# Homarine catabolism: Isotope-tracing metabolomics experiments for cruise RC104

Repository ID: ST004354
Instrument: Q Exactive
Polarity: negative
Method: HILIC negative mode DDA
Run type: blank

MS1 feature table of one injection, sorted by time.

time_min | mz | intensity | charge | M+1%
21.27 | 136.9389 | 1.4e4 | - | -
21.29 | 222.9292 | 5.3e4 | - | -
21.29 | 61.0254 | 2.2e4 | - | -
21.29 | 61.0028 | 1.7e4 | - | -
21.29 | 237.1238 | 1.3e4 | - | -
21.31 | 121.0281 | 2.8e4 | - | -
21.31 | 102.0183 | 1.3e4 | - | -
21.31 | 143.0701 | 1.2e4 | - | -
21.31 | 123.7150 | 1.1e4 | - | -
21.35 | 117.0193 | 3.4e4 | - | -
21.35 | 158.0713 | 2.3e4 | - | -
21.35 | 225.0886 | 2.0e4 | - | -
21.35 | 156.9384 | 1.8e4 | - | -
21.35 | 212.3615 | 1.5e4 | - | -
21.35 | 83.9927 | 1.1e4 | - | -
21.35 | 124.0584 | 1.0e4 | - | -
21.37 | 274.9087 | 2.5e4 | - | -
21.37 | 199.9375 | 1.4e4 | - | -
21.37 | 133.9435 | 1.3e4 | - | -
21.39 | 121.0282 | 4.0e4 | - | -
21.39 | 143.0351 | 1.6e4 | - | -
21.39 | 300.9235 | 1.3e4 | - | -
21.39 | 192.9624 | 1.1e4 | - | -
21.41 | 61.0360 | 4.3e4 | - | -
21.41 | 228.0693 | 2.3e4 | - | -
21.43 | 271.9003 | 2.2e4 | - | -
21.43 | 212.2364 | 2.0e4 | - | -
21.43 | 73.0155 | 1.6e4 | - | -
21.43 | 222.9141 | 1.4e4 | - | -
21.45 | 61.1150 | 8.0e4 | - | -
21.45 | 267.9022 | 1.2e4 | - | -
21.47 | 119.0350 | 1.2e4 | - | -
21.47 | 103.0288 | 1.1e4 | - | -
21.50 | 123.9007 | 1.9e4 | - | -
21.50 | 92.9742 | 1.2e4 | - | -
21.52 | 156.9073 | 2.6e4 | - | -
21.52 | 269.9016 | 1.8e4 | - | -
21.52 | 314.8808 | 1.4e4 | - | -
21.52 | 298.9030 | 1.2e4 | - | -
21.52 | 108.0270 | 1.2e4 | - | -
21.57 | 262.9011 | 2.1e4 | - | -
21.57 | 280.9052 | 1.8e4 | - | -
21.57 | 148.0616 | 1.6e4 | - | -
21.57 | 122.0234 | 1.3e4 | - | -
21.57 | 274.9443 | 1.2e4 | - | -
21.58 | 238.9480 | 2.7e4 | - | -
21.58 | 232.9236 | 2.1e4 | - | -
21.58 | 199.0729 | 1.1e4 | - | -
21.61 | 222.9292 | 5.3e4 | - | -
21.61 | 264.4119 | 1.8e4 | - | -
21.61 | 172.0506 | 1.6e4 | - | -
21.61 | 132.0384 | 1.2e4 | - | -
21.63 | 139.0136 | 1.6e4 | - | -
21.63 | 164.0566 | 1.6e4 | - | -
21.63 | 168.0768 | 1.5e4 | - | -
21.63 | 220.0834 | 1.4e4 | - | -
21.63 | 254.9126 | 1.3e4 | - | -
21.63 | 218.0678 | 1.3e4 | - | -
21.63 | 256.8901 | 1.2e4 | - | -
21.63 | 216.0764 | 1.2e4 | - | -
21.65 | 264.9103 | 1.9e4 | - | -
21.65 | 147.0187 | 1.3e4 | - | -
21.65 | 211.0663 | 1.1e4 | - | -
21.67 | 316.9008 | 1.3e4 | - | -
21.67 | 211.0616 | 1.0e4 | - | -
21.69 | 211.2790 | 4.3e4 | - | -
21.69 | 200.9529 | 1.4e4 | - | -
21.69 | 246.0991 | 1.3e4 | - | -
21.69 | 181.0720 | 1.3e4 | - | -
21.71 | 121.0281 | 3.2e4 | - | -
21.71 | 242.4230 | 1.7e4 | - | -
21.71 | 274.9215 | 1.6e4 | - | -
21.74 | 194.0562 | 1.4e4 | - | -
21.74 | 80.0241 | 1.3e4 | - | -
21.74 | 154.0247 | 1.2e4 | - | -
21.74 | 172.9693 | 1.1e4 | - | -
21.76 | 245.9133 | 1.6e4 | - | -
21.76 | 271.9002 | 1.5e4 | - | -
21.76 | 122.0234 | 1.1e4 | - | -
21.78 | 61.0166 | 7.8e4 | - | -
21.78 | 76.9967 | 1.3e4 | - | -
21.80 | 267.9020 | 1.4e4 | - | -
21.80 | 185.0459 | 1.2e4 | - | -
21.80 | 108.0271 | 1.1e4 | - | -
21.83 | 212.2361 | 4.4e4 | - | -
21.83 | 230.9667 | 2.8e4 | - | -
21.83 | 72.0077 | 2.0e4 | - | -
21.83 | 230.1041 | 1.6e4 | - | -
21.83 | 127.0136 | 1.5e4 | - | -
21.83 | 199.9375 | 1.5e4 | - | -
21.83 | 220.9439 | 1.4e4 | - | -
21.83 | 163.0502 | 1.4e4 | - | -
21.83 | 206.1622 | 1.3e4 | - | -
21.84 | 212.0182 | 4.0e4 | - | -
21.84 | 61.0138 | 2.3e4 | - | -
21.84 | 146.0963 | 2.2e4 | - | -
21.84 | 211.7863 | 1.3e4 | - | -
21.84 | 108.0319 | 1.2e4 | - | -
21.86 | 288.9574 | 1.9e4 | - | -
21.86 | 119.0349 | 1.6e4 | - | -
